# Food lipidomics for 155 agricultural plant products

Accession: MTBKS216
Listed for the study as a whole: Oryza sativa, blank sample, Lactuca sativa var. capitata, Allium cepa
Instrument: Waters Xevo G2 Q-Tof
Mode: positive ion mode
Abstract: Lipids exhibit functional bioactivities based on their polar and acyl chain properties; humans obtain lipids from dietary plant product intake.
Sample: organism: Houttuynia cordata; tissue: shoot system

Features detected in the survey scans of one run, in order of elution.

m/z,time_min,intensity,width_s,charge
873.591,8.74,5.0e2,10,-
190.961,8.74,5.0e2,17,-
938.806,8.74,4.4e2,8,-
866.797,8.74,4.2e2,15,-
889.829,8.74,3.7e2,14,-
1058.912,8.74,2.9e2,7,-
1008.843,8.76,1.9e3,8,-
978.840,8.76,1.4e3,10,-
1056.680,8.76,1.4e3,9,-
991.862,8.76,1.3e3,6,-
888.806,8.76,9.6e2,16,-
948.783,8.76,6.9e2,6,-
749.637,8.76,6.6e2,5,-
245.226,8.76,5.1e2,9,-
1356.123,8.76,4.3e2,8,-
750.622,8.76,4.2e2,15,-
1263.077,8.76,3.1e2,13,-
129.100,8.76,3.1e2,12,-
1053.699,8.79,1.9e3,7,-
1094.915,8.79,7.2e2,6,-
690.516,8.79,5.4e2,6,-
980.835,8.79,4.7e2,8,-
1095.952,8.79,3.8e2,13,1
1057.882,8.79,3.7e2,8,-
363.311,8.79,3.6e2,9,-
1096.918,8.79,3.2e2,7,-
898.794,8.79,3.0e2,6,-
969.762,8.80,2.0e3,7,-
1054.682,8.80,2.0e3,6,-
1035.854,8.80,1.2e3,8,1
1081.915,8.80,9.4e2,8,-
1020.837,8.80,6.2e2,11,-
985.739,8.80,6.0e2,6,-
1221.074,8.80,5.2e2,21,-
171.143,8.80,4.5e2,12,-
151.076,8.80,2.9e2,5,-
969.782,8.82,2.4e3,9,-
953.859,8.82,1.7e3,7,1
993.853,8.82,1.4e3,4,-
892.835,8.82,1.3e3,9,-
947.797,8.82,8.5e2,7,-
949.806,8.82,6.5e2,3,-
1021.883,8.82,6.4e2,7,-
914.823,8.82,5.8e2,14,-
915.806,8.82,4.6e2,11,-
720.662,8.82,4.3e2,4,-
1044.880,8.82,3.4e2,12,-
928.811,8.83,7.8e2,6,-
688.496,8.83,7.3e2,5,-
170.127,8.83,7.2e2,7,-
1222.059,8.83,6.2e2,12,-
1117.948,8.83,3.0e2,10,-
968.852,8.85,1.0e3,4,-
965.694,8.85,7.2e2,6,-
1038.863,8.85,6.3e2,6,-
111.091,8.85,5.4e2,26,-
690.621,8.86,2.1e3,7,-
1023.909,8.86,1.0e3,3,-
996.860,8.86,8.1e2,11,-
1118.949,8.86,3.4e2,4,-
128.108,8.86,3.3e2,8,-
852.783,8.87,2.1e3,6,1
741.693,8.87,7.5e2,4,-
1020.877,8.87,7.3e2,6,-
955.843,8.87,6.4e2,6,-
893.834,8.87,5.5e2,4,-
760.582,8.87,4.0e2,17,-
1218.396,8.87,3.9e2,8,-
1022.899,8.88,9.8e2,8,-
188.955,8.88,9.1e2,13,-
536.432,8.88,8.8e2,4,-
190.955,8.88,8.0e2,11,-
1021.844,8.88,6.2e2,8,-
687.626,8.88,3.4e2,4,-
948.820,8.88,3.1e2,10,-
790.744,8.90,2.2e3,6,1
918.842,8.90,2.0e3,6,1
720.670,8.90,7.8e2,3,-
778.773,8.90,4.9e2,6,-
917.824,8.91,1.7e3,7,-
417.369,8.91,6.3e2,10,-
882.762,8.91,5.7e2,10,-
917.861,8.91,5.4e2,10,-
1037.882,8.91,4.3e2,10,1
958.840,8.91,3.4e2,8,-
777.752,8.93,2.2e3,5,-
989.821,8.93,1.3e3,10,-
1090.984,8.93,7.7e2,6,-
810.769,8.93,5.8e2,9,-
991.844,8.93,5.5e2,13,-
1024.895,8.93,4.8e2,8,-
1018.909,8.93,3.8e2,13,-
931.853,8.93,3.4e2,6,-
675.609,8.95,1.1e3,8,-
873.574,8.95,6.2e2,17,-
171.145,8.95,4.8e2,12,-
945.862,8.95,4.5e2,12,-
158.152,8.95,3.3e2,12,-
946.848,8.95,2.9e2,13,-
697.591,8.98,2.1e3,6,1
